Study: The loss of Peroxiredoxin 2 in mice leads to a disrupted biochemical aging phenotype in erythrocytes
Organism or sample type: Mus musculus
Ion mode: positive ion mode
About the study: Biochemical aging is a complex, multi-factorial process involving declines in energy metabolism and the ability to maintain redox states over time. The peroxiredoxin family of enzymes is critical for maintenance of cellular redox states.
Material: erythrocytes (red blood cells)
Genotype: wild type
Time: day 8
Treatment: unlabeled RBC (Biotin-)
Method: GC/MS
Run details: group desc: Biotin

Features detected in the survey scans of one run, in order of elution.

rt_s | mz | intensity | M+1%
602 | 105.1 | 6.9e4 | -
602 | 239.1 | 6.8e4 | -
602 | 190.0 | 6.6e4 | -
602 | 84.1 | 6.4e4 | -
602 | 203.2 | 2.4e5 | 25
602 | 99.2 | 2.4e5 | -
602 | 223.2 | 2.0e5 | -
602 | 126.1 | 1.7e5 | -
602 | 91.2 | 1.7e5 | -
602 | 163.2 | 1.3e5 | -
602 | 160.2 | 1.3e5 | -
602 | 86.1 | 1.2e5 | -
602 | 192.1 | 1.1e5 | -
602 | 56.1 | 1.0e5 | -
602 | 209.1 | 9.6e4 | -
602 | 205.5 | 8.8e4 | -
602 | 78.1 | 7.6e4 | -
602 | 63.1 | 6.6e4 | -
602 | 159.2 | 6.5e4 | -
602 | 54.1 | 6.4e4 | -
603 | 208.1 | 1.4e5 | -
603 | 595.3 | 7.2e4 | -
604 | 265.1 | 2.1e5 | -
604 | 217.1 | 1.1e5 | -
604 | 206.3 | 8.1e4 | -
604 | 280.2 | 8.0e4 | -
605 | 282.0 | 7.2e4 | -
606 | 146.7 | 1.6e5 | -
607 | 241.1 | 1.4e5 | 17
607 | 257.4 | 2.0e5 | -
607 | 72.2 | 1.8e5 | -
607 | 149.2 | 1.0e5 | -
607 | 271.2 | 8.2e4 | -
607 | 273.2 | 2.7e5 | 24
607 | 256.9 | 1.5e5 | -
607 | 204.3 | 8.2e4 | -
607 | 76.1 | 7.4e4 | -
607 | 143.2 | 2.4e5 | -
607 | 217.3 | 1.2e5 | -
607 | 258.2 | 1.0e5 | -
607 | 132.3 | 9.4e4 | -
607 | 77.0 | 8.9e4 | -
607 | 86.1 | 8.6e4 | -
607 | 102.1 | 8.6e4 | -
607 | 96.1 | 7.0e4 | -
607 | 218.2 | 6.4e4 | -
607 | 201.2 | 6.3e4 | -
608 | 141.3 | 2.7e5 | -
608 | 216.2 | 1.4e5 | -
608 | 214.3 | 1.1e5 | -
608 | 200.3 | 1.1e5 | -
608 | 133.2 | 1.1e5 | -
608 | 128.2 | 1.1e5 | -
608 | 172.2 | 1.0e5 | -
608 | 59.1 | 9.7e4 | -
608 | 144.2 | 9.6e4 | -
608 | 420.3 | 9.1e4 | -
608 | 140.3 | 8.9e4 | -
608 | 114.9 | 6.6e4 | -
608 | 130.9 | 6.5e4 | -
608 | 58.3 | 6.3e4 | -
608 | 175.1 | 1.1e5 | -
608 | 215.3 | 6.5e4 | -
608 | 146.3 | 6.6e4 | -
609 | 65.9 | 6.2e4 | -
609 | 281.2 | 1.2e5 | -
610 | 256.2 | 1.2e5 | -
610 | 157.1 | 1.4e5 | -
610 | 156.3 | 7.1e4 | -
612 | 217.1 | 6.4e4 | -
612 | 193.1 | 8.3e4 | -
612 | 72.2 | 7.8e4 | -
612 | 133.1 | 6.7e4 | -
613 | 96.0 | 9.4e4 | -
615 | 56.2 | 7.9e4 | -
616 | 206.5 | 1.3e5 | -
617 | 77.0 | 8.5e4 | -
617 | 206.1 | 6.5e4 | -
619 | 149.1 | 8.5e4 | -
619 | 146.8 | 1.3e5 | -
619 | 209.2 | 7.8e4 | -
619 | 206.3 | 6.5e4 | -
620 | 117.0 | 1.3e5 | -
620 | 217.1 | 8.9e4 | 25
620 | 75.1 | 2.2e5 | -
620 | 285.3 | 1.7e5 | -
620 | 191.1 | 9.9e4 | -
620 | 128.9 | 8.6e4 | -
620 | 69.0 | 7.4e4 | -
621 | 206.3 | 7.8e4 | -
623 | 209.2 | 8.1e4 | -
623 | 133.1 | 6.2e4 | -
623 | 96.1 | 6.5e4 | -
623 | 72.2 | 6.2e4 | -
623 | 216.9 | 6.2e4 | -
624 | 221.3 | 6.8e4 | -
624 | 146.3 | 8.7e4 | -
624 | 191.1 | 7.3e4 | -
625 | 328.1 | 7.1e4 | -
625 | 327.1 | 1.8e5 | -
625 | 405.2 | 1.5e5 | 35
626 | 76.9 | 8.4e4 | -
626 | 77.4 | 6.7e4 | -
627 | 148.2 | 1.1e5 | -
627 | 264.3 | 7.3e4 | -
628 | 264.0 | 8.6e4 | -
628 | 72.2 | 7.7e4 | -
628 | 86.1 | 6.4e4 | -
628 | 191.0 | 1.1e5 | -
630 | 146.6 | 1.5e5 | -
630 | 281.1 | 1.0e5 | -
631 | 206.6 | 2.1e5 | -
631 | 188.1 | 9.5e4 | -
631 | 133.1 | 8.5e4 | -
631 | 518.4 | 6.9e4 | -
631 | 174.2 | 1.2e5 | -
631 | 518.0 | 8.4e4 | -
631 | 216.7 | 6.7e4 | -
631 | 204.1 | 8.1e4 | -
631 | 189.1 | 7.9e4 | -
632 | 217.3 | 7.1e4 | -
632 | 146.4 | 8.2e4 | -
632 | 66.8 | 6.4e4 | -
632 | 148.2 | 7.7e4 | -
632 | 76.6 | 7.3e4 | -
632 | 86.1 | 6.9e4 | -
633 | 209.2 | 1.2e5 | -
633 | 78.2 | 6.5e4 | -
634 | 204.1 | 6.2e4 | -
636 | 104.9 | 2.4e5 | -
636 | 89.6 | 9.9e4 | -
636 | 149.1 | 7.2e4 | -
636 | 134.2 | 6.6e4 | -
637 | 103.9 | 2.8e5 | -
637 | 55.1 | 2.3e5 | -
637 | 133.2 | 2.1e5 | -
637 | 71.1 | 2.0e5 | -
637 | 77.1 | 1.8e5 | -
637 | 78.1 | 1.8e5 | -
637 | 245.5 | 1.6e5 | -
637 | 65.1 | 1.4e5 | -
637 | 119.1 | 1.3e5 | -
637 | 247.3 | 1.2e5 | -
637 | 118.3 | 1.1e5 | -
637 | 106.1 | 1.0e5 | -
637 | 69.1 | 1.0e5 | -
637 | 56.1 | 1.0e5 | -
637 | 117.1 | 9.5e4 | -
637 | 79.1 | 8.7e4 | -
637 | 115.4 | 7.7e4 | -
637 | 85.2 | 7.3e4 | -
637 | 70.1 | 6.2e4 | -
637 | 105.2 | 2.3e5 | -
638 | 191.2 | 9.1e4 | -
638 | 204.2 | 1.4e5 | -
638 | 72.6 | 1.1e5 | -
639 | 280.8 | 8.6e4 | -
639 | 86.2 | 6.3e4 | -
639 | 281.5 | 6.3e4 | -
639 | 147.5 | 1.5e5 | -
640 | 146.8 | 1.6e5 | -
640 | 96.1 | 6.6e4 | -
640 | 206.1 | 6.7e4 | -
642 | 205.2 | 6.6e4 | -
644 | 84.2 | 1.1e5 | -
644 | 191.0 | 9.0e4 | -
644 | 112.2 | 8.7e4 | -
644 | 69.1 | 8.6e4 | -
644 | 228.3 | 3.0e5 | -
644 | 157.1 | 2.8e5 | -
644 | 59.1 | 2.7e5 | -
644 | 154.2 | 2.6e5 | -
644 | 86.1 | 2.5e5 | -
644 | 172.9 | 2.1e5 | -
644 | 155.2 | 2.1e5 | -
644 | 146.2 | 2.0e5 | -
644 | 172.1 | 1.9e5 | -
644 | 316.3 | 1.8e5 | -
644 | 133.0 | 1.7e5 | -
644 | 102.0 | 1.7e5 | -
644 | 148.1 | 1.7e5 | -
644 | 202.2 | 1.5e5 | -
644 | 214.2 | 1.4e5 | -
644 | 186.2 | 1.4e5 | -
644 | 229.4 | 1.2e5 | -
644 | 201.3 | 1.2e5 | -
644 | 160.1 | 1.1e5 | -
644 | 88.3 | 1.1e5 | -
644 | 158.1 | 1.1e5 | 10
644 | 145.1 | 9.0e4 | -
644 | 217.0 | 9.0e4 | -
644 | 153.6 | 8.6e4 | -
644 | 434.5 | 8.6e4 | -
644 | 227.2 | 8.5e4 | -
644 | 116.1 | 8.3e4 | -
644 | 112.0 | 8.0e4 | -
644 | 67.0 | 7.9e4 | -
644 | 96.1 | 7.5e4 | -
644 | 202.9 | 7.4e4 | -
644 | 70.2 | 7.3e4 | -
644 | 113.2 | 7.2e4 | -
644 | 177.2 | 7.0e4 | -
644 | 188.2 | 7.0e4 | -
644 | 144.0 | 6.4e4 | -
644 | 142.2 | 6.4e4 | -
644 | 189.1 | 6.3e4 | -
644 | 216.2 | 6.3e4 | -
644 | 149.1 | 6.2e4 | -
645 | 131.2 | 2.0e5 | -
645 | 218.2 | 2.0e5 | -
645 | 115.1 | 2.0e5 | -
645 | 114.0 | 1.7e5 | -
645 | 71.1 | 1.3e5 | -
645 | 132.1 | 1.3e5 | -
645 | 217.4 | 1.2e5 | -
645 | 85.1 | 1.1e5 | -
645 | 173.4 | 1.1e5 | -
645 | 77.0 | 1.0e5 | -
645 | 117.0 | 9.4e4 | -
645 | 219.3 | 9.0e4 | -
645 | 126.0 | 8.8e4 | -
645 | 140.2 | 8.8e4 | -
645 | 55.1 | 7.2e4 | -
645 | 151.3 | 7.1e4 | -
645 | 103.0 | 7.1e4 | -
645 | 170.9 | 7.1e4 | -
645 | 57.1 | 7.0e4 | -
645 | 204.2 | 6.8e4 | -
645 | 58.1 | 6.2e4 | -
645 | 71.9 | 1.0e5 | -
645 | 56.1 | 6.6e4 | -
646 | 209.2 | 8.7e4 | -
647 | 281.2 | 1.1e5 | -
647 | 208.1 | 1.3e5 | -
647 | 86.2 | 8.0e4 | -
648 | 117.1 | 8.1e4 | -
648 | 55.1 | 9.1e4 | -
648 | 129.1 | 8.8e4 | -
648 | 243.2 | 7.2e4 | -
649 | 96.0 | 8.3e4 | -
650 | 218.1 | 1.3e5 | 17
650 | 217.2 | 6.3e4 | -
650 | 69.1 | 7.1e4 | -
651 | 149.1 | 7.1e4 | -
651 | 116.2 | 6.4e4 | -
652 | 206.5 | 1.1e5 | -
652 | 58.3 | 7.2e4 | -
653 | 72.3 | 8.2e4 | -
653 | 146.7 | 1.7e5 | -
653 | 299.2 | 7.0e4 | -
653 | 117.1 | 6.2e4 | -
654 | 298.8 | 6.4e4 | -
654 | 133.0 | 7.9e4 | -
654 | 96.3 | 7.1e4 | -
655 | 74.2 | 6.2e4 | -
655 | 190.8 | 8.5e4 | -
656 | 77.2 | 7.4e4 | -
657 | 299.3 | 8.8e4 | 30
657 | 206.2 | 7.6e4 | -
658 | 209.1 | 8.8e4 | -
658 | 148.1 | 7.2e4 | -
658 | 149.1 | 1.1e5 | 18
658 | 96.0 | 8.6e4 | -
660 | 204.2 | 9.3e4 | -
663 | 86.3 | 8.1e4 | -
664 | 133.9 | 7.2e4 | -
665 | 72.1 | 6.4e4 | -
665 | 96.1 | 6.3e4 | -
665 | 209.1 | 7.2e4 | -
665 | 299.1 | 6.8e4 | -
666 | 206.5 | 1.2e5 | -
666 | 221.2 | 8.1e4 | -
666 | 96.2 | 9.8e4 | -
666 | 135.1 | 6.6e4 | -
667 | 86.2 | 7.2e4 | -
668 | 77.1 | 8.6e4 | -
668 | 132.9 | 6.9e4 | -
669 | 206.0 | 6.6e4 | -
670 | 191.1 | 9.0e4 | -
670 | 148.0 | 7.8e4 | -
670 | 72.6 | 1.7e5 | -
671 | 299.2 | 7.8e4 | -
672 | 193.2 | 8.3e4 | -
672 | 149.9 | 6.3e4 | -
674 | 133.1 | 6.5e4 | -
674 | 191.1 | 8.2e4 | -
674 | 283.1 | 6.4e4 | 22
675 | 208.1 | 1.6e5 | -
675 | 96.1 | 7.2e4 | -
677 | 206.3 | 6.5e4 | -
678 | 146.5 | 1.0e5 | -
678 | 148.1 | 6.4e4 | -
679 | 85.9 | 7.6e4 | -
680 | 96.3 | 6.3e4 | -
681 | 86.2 | 9.4e4 | -
682 | 72.2 | 2.5e5 | -
682 | 133.0 | 1.3e5 | 15
682 | 128.3 | 7.9e4 | -
682 | 56.2 | 6.6e4 | -
682 | 74.1 | 2.7e5 | -
682 | 69.1 | 1.6e5 | -
682 | 116.1 | 1.6e5 | -
682 | 312.3 | 1.6e5 | -
682 | 76.1 | 1.4e5 | -
682 | 57.2 | 1.3e5 | -
682 | 133.1 | 1.3e5 | -
682 | 146.2 | 1.3e5 | -
682 | 201.0 | 1.1e5 | -
682 | 71.2 | 1.0e5 | -
682 | 77.0 | 9.0e4 | -
682 | 81.1 | 8.8e4 | -
682 | 83.1 | 8.7e4 | -
682 | 97.2 | 7.5e4 | -
682 | 96.1 | 7.4e4 | -
682 | 328.3 | 7.1e4 | -
682 | 67.1 | 7.0e4 | -
682 | 148.2 | 7.6e4 | -
683 | 206.8 | 2.3e5 | -
683 | 191.1 | 6.7e4 | -
685 | 146.3 | 7.2e4 | -
685 | 72.5 | 1.3e5 | -
685 | 209.1 | 8.4e4 | -
685 | 205.4 | 7.4e4 | -
687 | 281.1 | 1.8e5 | -
687 | 146.5 | 9.8e4 | -
687 | 206.3 | 8.3e4 | -
688 | 77.1 | 7.8e4 | -
691 | 77.0 | 7.8e4 | -
691 | 209.1 | 7.4e4 | -
692 | 72.6 | 2.3e5 | -
692 | 149.2 | 8.0e4 | -
693 | 190.6 | 2.9e5 | -
693 | 319.3 | 1.9e5 | -
693 | 148.2 | 1.5e5 | -
693 | 146.5 | 1.1e5 | -
693 | 149.1 | 9.8e4 | -
693 | 320.3 | 9.2e4 | -
693 | 145.4 | 7.9e4 | -
693 | 55.0 | 6.7e4 | -
693 | 72.1 | 2.0e5 | -
693 | 129.1 | 1.5e5 | -
693 | 265.2 | 1.4e5 | -
693 | 133.1 | 1.4e5 | -
693 | 146.1 | 1.2e5 | -
693 | 291.1 | 1.1e5 | -
693 | 103.3 | 1.1e5 | -
693 | 221.2 | 1.1e5 | -
693 | 192.2 | 1.0e5 | -
693 | 193.1 | 9.2e4 | 10
693 | 367.1 | 7.1e4 | -
693 | 223.2 | 6.8e4 | -
693 | 432.2 | 6.5e4 | -
693 | 132.8 | 9.4e4 | -
693 | 267.2 | 8.5e4 | -
693 | 103.0 | 7.4e4 | -
694 | 299.2 | 1.6e5 | -
694 | 206.2 | 8.3e4 | -
696 | 209.1 | 7.7e4 | -
696 | 77.3 | 6.5e4 | -
697 | 55.1 | 2.8e5 | -
697 | 78.1 | 1.9e5 | -
697 | 79.1 | 1.9e5 | -
697 | 90.2 | 1.8e5 | -
697 | 77.0 | 1.4e5 | -
697 | 103.1 | 1.2e5 | -
697 | 56.1 | 1.1e5 | -
697 | 117.2 | 1.1e5 | -
697 | 70.1 | 1.1e5 | -
697 | 132.2 | 8.4e4 | -
697 | 118.0 | 8.3e4 | -
697 | 54.1 | 8.2e4 | -
697 | 146.1 | 7.7e4 | -
697 | 96.1 | 7.5e4 | -
698 | 71.1 | 3.1e5 | -
698 | 69.1 | 2.0e5 | -
698 | 65.1 | 1.1e5 | -
698 | 119.1 | 1.1e5 | -
698 | 106.1 | 9.2e4 | -
698 | 83.1 | 7.8e4 | -
698 | 131.3 | 7.0e4 | -
698 | 85.1 | 6.8e4 | -
698 | 217.2 | 1.4e5 | 24
698 | 74.0 | 7.5e4 | -
698 | 72.3 | 8.2e4 | -
698 | 315.0 | 6.9e4 | 21
699 | 299.1 | 1.7e5 | -
700 | 209.2 | 9.5e4 | -
700 | 158.1 | 6.2e4 | -
702 | 205.2 | 6.3e4 | -
702 | 193.3 | 8.2e4 | -
703 | 281.1 | 1.2e5 | -
704 | 209.3 | 6.4e4 | -
704 | 204.0 | 6.8e4 | -
704 | 146.7 | 2.2e5 | -
705 | 133.1 | 7.4e4 | -
705 | 72.5 | 1.6e5 | -
705 | 148.0 | 8.8e4 | -
705 | 74.1 | 7.7e4 | -
706 | 191.2 | 6.2e4 | -
706 | 193.1 | 9.7e4 | -
